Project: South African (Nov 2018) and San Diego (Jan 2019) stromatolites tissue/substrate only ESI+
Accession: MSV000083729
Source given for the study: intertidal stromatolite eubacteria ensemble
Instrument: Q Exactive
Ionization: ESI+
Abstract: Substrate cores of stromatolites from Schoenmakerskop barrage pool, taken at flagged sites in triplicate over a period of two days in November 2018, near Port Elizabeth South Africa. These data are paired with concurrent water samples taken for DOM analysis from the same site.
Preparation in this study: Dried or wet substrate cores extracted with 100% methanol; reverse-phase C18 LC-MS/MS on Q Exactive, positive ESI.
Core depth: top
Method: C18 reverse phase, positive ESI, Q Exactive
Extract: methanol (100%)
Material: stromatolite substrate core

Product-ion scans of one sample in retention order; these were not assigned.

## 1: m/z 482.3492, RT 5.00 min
{104.1069, 115},{379.2823, 184},{395.2767, 999}

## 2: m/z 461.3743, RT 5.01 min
{91.8691, 92},{113.0977, 79},{144.1014, 115},{165.0883, 999},{166.0929, 332},{181.1195, 381},{182.1243, 165},{195.0982, 80},{236.1498, 923},{237.1529, 751},{270.1768, 90},{298.2036, 71},{401.2314, 78},{443.3566, 595}

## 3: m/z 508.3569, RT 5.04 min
{105.0335, 34},{121.1012, 22},{135.1170, 29},{219.2108, 54},{221.1177, 29},{237.2213, 56},{255.2329, 43},{311.2582, 27},{329.2682, 28},{405.2973, 176},{421.2924, 999},{449.2889, 23},{508.3609, 458}

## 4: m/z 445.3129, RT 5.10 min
{163.0727, 270},{165.0883, 999},{177.0888, 132},{179.1039, 185},{181.1195, 326},{223.1303, 243},{225.1456, 88},{251.1616, 180},{267.1569, 44},{269.1718, 77},{295.1878, 45},{297.2036, 151},{327.2131, 56},{355.2461, 80}

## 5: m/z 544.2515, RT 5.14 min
{85.0301, 42},{193.7863, 47},{244.9860, 41},{250.0969, 233},{311.2727, 49},{367.1541, 82},{409.1983, 127},{424.2223, 999}

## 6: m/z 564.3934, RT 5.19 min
{104.1071, 999},{132.1019, 223},{139.0557, 54},{144.1157, 63},{170.0462, 72},{234.8892, 59},{338.0966, 65},{404.2380, 65},{409.2936, 204},{496.3598, 173},{564.3889, 701}

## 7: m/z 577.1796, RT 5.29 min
{158.9964, 206},{177.0069, 106},{275.0431, 134},{293.0554, 157},{313.2042, 207},{331.2166, 90},{355.2164, 81},{490.1687, 82},{517.1565, 115},{531.2867, 249},{534.1575, 999},{546.1581, 181},{549.1805, 659},{577.1761, 560}

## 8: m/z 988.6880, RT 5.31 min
{393.2982, 187},{409.2925, 999},{437.2850, 22},{496.3609, 986}

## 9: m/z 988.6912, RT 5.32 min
{156.9571, 22},{393.2978, 196},{409.2927, 999},{496.3612, 997},{657.9873, 20},{736.6563, 20}

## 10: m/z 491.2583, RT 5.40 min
{113.8866, 55},{117.9318, 63},{192.8796, 57},{371.2186, 92},{431.2402, 999},{491.2545, 194}

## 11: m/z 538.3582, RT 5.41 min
{85.0650, 49},{97.9143, 42},{140.0683, 271},{399.2790, 46},{417.2984, 694},{435.3094, 93},{451.2820, 850},{493.7119, 50},{538.3522, 999}

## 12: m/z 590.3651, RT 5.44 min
{412.2396, 23},{419.3134, 275},{435.3083, 999},{485.2827, 25},{522.3768, 874}

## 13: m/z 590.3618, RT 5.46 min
{96.9645, 27},{153.0526, 33},{227.8604, 32},{367.3793, 33},{368.0273, 37},{419.3133, 241},{435.3080, 999},{522.3773, 925}

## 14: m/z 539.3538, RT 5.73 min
{141.0929, 38},{158.0437, 235},{185.0549, 57},{187.0707, 133},{317.1707, 93},{319.1853, 999},{347.2164, 388},{363.2152, 85},{391.2437, 771},{435.2699, 605},{446.0015, 35},{463.3036, 221},{509.3432, 404},{539.3553, 152}

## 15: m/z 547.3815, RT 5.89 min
{163.0725, 203},{165.0883, 161},{177.0884, 999},{179.1040, 168},{181.1199, 76},{193.1200, 234},{195.0988, 289},{211.1304, 58},{251.1617, 57},{253.1404, 105},{255.1574, 56},{281.1726, 146},{309.2035, 103},{327.2144, 101}

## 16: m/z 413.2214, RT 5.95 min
{165.0885, 89},{181.1198, 29},{293.1789, 436},{311.1894, 999},{329.1999, 100},{334.2053, 33},{367.2148, 102},{413.2201, 22}

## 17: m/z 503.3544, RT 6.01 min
{163.0727, 239},{165.0884, 196},{177.0885, 999},{179.1040, 183},{193.1194, 221},{195.0988, 282},{223.1306, 74},{236.1490, 69},{251.1611, 129},{281.1729, 226},{283.1887, 82},{309.2032, 188},{327.2144, 112},{385.2550, 71}

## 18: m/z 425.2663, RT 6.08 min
{90.9766, 113},{92.0471, 23},{220.9345, 62},{288.9230, 37},{293.9425, 28},{414.7542, 27},{425.2657, 999}

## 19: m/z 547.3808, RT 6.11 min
{163.0729, 384},{165.0885, 712},{177.0882, 999},{179.1042, 416},{181.1196, 561},{193.1197, 482},{223.1304, 205},{225.1459, 172},{237.1467, 126},{253.1776, 164},{281.1723, 260},{297.2030, 149},{309.2030, 82},{385.2573, 100}

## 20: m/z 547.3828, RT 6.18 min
{81.0701, 30},{83.0857, 30},{95.0856, 33},{97.1013, 52},{111.1169, 34},{177.0884, 999},{193.1196, 396},{209.1507, 25},{221.1151, 41},{237.1463, 75},{281.1720, 329},{297.2037, 35},{325.1981, 69},{385.2557, 125}

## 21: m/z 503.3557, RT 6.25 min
{163.0727, 53},{165.0883, 101},{177.0884, 999},{179.1042, 38},{181.1200, 39},{191.1036, 25},{193.1196, 335},{237.1474, 38},{253.1777, 44},{281.1723, 217},{297.2029, 41},{309.2025, 78},{385.2578, 39},{413.2877, 50}

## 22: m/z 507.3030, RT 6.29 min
{97.0285, 999},{104.9680, 46},{122.9788, 30},{138.9734, 35},{164.9891, 41},{194.9996, 249},{237.0104, 138},{507.3028, 780}

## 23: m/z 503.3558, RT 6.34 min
{177.0885, 999},{193.1197, 400},{221.1154, 25},{237.1462, 30},{281.1724, 260},{309.2036, 117},{325.1985, 24},{353.2291, 24},{385.2564, 86},{413.2873, 81}

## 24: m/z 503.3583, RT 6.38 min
{177.0885, 999},{193.1197, 447},{221.1149, 28},{237.1457, 32},{281.1722, 245},{309.2038, 99},{325.1983, 20},{353.2302, 29},{385.2557, 91},{413.2871, 85},{467.3341, 130}

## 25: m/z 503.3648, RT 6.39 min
{177.0884, 999},{193.1197, 419},{237.1461, 24},{281.1721, 271},{309.2039, 118},{325.1986, 21},{353.2292, 29},{385.2553, 90},{413.2883, 109},{467.3347, 532}

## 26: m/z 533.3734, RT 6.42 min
{97.0284, 168},{177.0884, 999},{193.1198, 378},{194.9998, 46},{237.0103, 23},{237.1460, 152},{265.1768, 21},{281.1725, 298},{309.2036, 112},{325.1979, 31},{341.2304, 31},{353.2318, 23},{385.2571, 58},{413.2872, 51}

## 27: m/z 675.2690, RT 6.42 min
{91.8684, 43},{109.1012, 39},{392.8454, 37},{442.2016, 111},{469.1870, 280},{501.2139, 144},{513.1749, 51},{529.2380, 41},{556.2248, 74},{587.2607, 56},{588.2579, 999},{615.2463, 79},{643.2453, 55},{675.2723, 79}

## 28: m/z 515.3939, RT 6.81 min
{165.0884, 999},{177.0885, 27},{181.1196, 767},{325.2348, 349}

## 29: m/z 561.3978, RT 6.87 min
{177.0883, 999},{191.1037, 36},{193.1196, 517},{207.0993, 61},{221.1160, 29},{223.1303, 86},{237.1463, 69},{267.1566, 133},{281.1718, 116},{295.1895, 41},{309.2041, 70},{311.1844, 37},{371.2401, 58},{399.2702, 97}

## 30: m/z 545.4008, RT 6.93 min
{163.0728, 824},{165.0885, 831},{177.0880, 591},{179.1041, 944},{181.1194, 531},{193.1198, 136},{195.1359, 116},{223.1305, 553},{251.1617, 999},{253.1764, 126},{267.1929, 232},{325.2354, 145},{355.2454, 295},{383.2752, 195}
